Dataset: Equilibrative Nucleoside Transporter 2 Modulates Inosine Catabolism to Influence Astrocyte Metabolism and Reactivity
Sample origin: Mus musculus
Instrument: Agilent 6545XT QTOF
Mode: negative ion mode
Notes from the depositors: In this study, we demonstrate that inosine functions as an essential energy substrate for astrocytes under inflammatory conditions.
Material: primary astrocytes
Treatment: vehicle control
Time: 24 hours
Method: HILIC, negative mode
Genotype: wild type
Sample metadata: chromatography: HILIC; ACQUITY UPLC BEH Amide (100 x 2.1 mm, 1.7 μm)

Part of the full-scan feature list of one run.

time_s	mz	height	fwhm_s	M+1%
358	234.9	5.2e2	6	-
359	435.1	5.9e2	10	-
362	436.1	2.6e3	3	18
362	442.0	1.3e3	4	-
363	259.0	7.6e2	2	-
363	422.1	4.7e2	2	-
365	176.9	3.9e2	7	-
366	165.0	5.2e2	13	-
366	59.0	5.1e2	11	-
367	173.0	1.4e3	6	-
367	154.9	1.2e3	8	-
367	173.1	5.7e2	7	-
367	141.0	4.4e2	8	-
367	197.0	3.9e2	4	-
369	403.6	1.0e3	3	-
370	483.0	2.2e3	3	-
370	304.1	5.0e2	4	-
370	128.0	4.9e2	3	-
370	305.1	2.2e3	5	-
370	306.1	8.7e2	5	-
370	633.1	6.6e2	5	-
371	611.1	4.0e4	4	14
371	272.1	1.1e3	5	-
371	742.1	5.2e2	2	-
371	649.1	1.0e3	5	-
371	305.6	6.1e2	5	-
374	230.5	5.2e2	2	-
374	295.0	4.0e2	4	-
380	535.1	8.1e2	3	-
380	482.0	9.2e2	4	-
381	176.9	3.9e2	9	-
383	174.0	3.9e2	6	-
386	145.1	1.6e3	9	-
388	79.0	5.9e3	4	-
388	295.0	4.5e2	3	-
388	522.0	2.0e3	5	-
388	85.0	1.5e3	5	-
388	129.0	6.4e2	6	-
389	435.1	3.9e2	5	-
391	265.1	3.9e2	14	-
394	79.0	4.7e3	10	-
397	85.0	8.3e2	5	-
401	121.0	2.9e3	163	-
402	234.0	4.5e2	25	-
403	85.0	5.0e2	4	-
405	79.0	3.3e3	5	-
406	77.0	1.5e3	200	-
409	159.1	4.8e2	6	-
410	79.0	3.0e3	4	-
414	79.0	3.0e3	2	-
414	116.9	4.5e2	54	-
417	85.0	4.3e2	5	-
421	234.0	3.9e2	8	-
422	79.0	2.7e3	12	-
426	234.0	4.3e2	5	-
430	156.9	5.1e2	62	-
433	234.0	4.3e2	5	-
433	85.0	4.2e2	3	-
435	176.9	4.7e2	69	-
436	79.0	2.1e3	4	-
437	165.0	7.2e2	186	-
437	194.9	6.9e2	81	-
438	234.0	4.2e2	12	-
441	79.0	2.1e3	4	-
444	79.0	1.9e3	2	-
444	234.0	4.5e2	13	-
446	79.0	1.8e3	3	-
448	85.0	4.3e2	12	-
451	265.1	4.4e2	37	-
452	232.9	1.8e3	45	24
453	79.0	1.8e3	7	-
453	175.0	6.2e2	36	-
453	62.0	5.0e2	105	-
456	1239.4	3.8e2	3	-
456	1239.6	6.4e2	3	-
456	1239.9	4.5e2	3	-
457	991.7	3.9e2	2	-
458	167.0	4.1e2	11	-
461	79.0	1.7e3	34	-
467	233.9	4.9e2	235	-
477	176.9	5.1e2	230	-
480	197.0	1.9e3	118	-
481	85.0	5.3e2	83	-
491	116.9	4.3e2	77	-
494	80.9	4.8e2	39	-
495	111.0	6.4e2	89	-
504	79.0	1.3e3	20	-
507	62.0	3.8e2	15	-
508	194.9	8.6e2	228	-
509	477.7	3.9e2	3	-
510	417.1	4.0e2	47	-
512	303.5	4.0e2	23	-
514	463.0	3.9e2	4	-
520	79.0	1.1e3	2	-
522	435.1	1.3e3	37	-
522	80.9	3.8e2	10	-
526	79.0	1.1e3	7	-
529	174.0	9.6e2	239	-
529	155.9	8.9e2	230	-
531	173.0	1.1e4	241	-
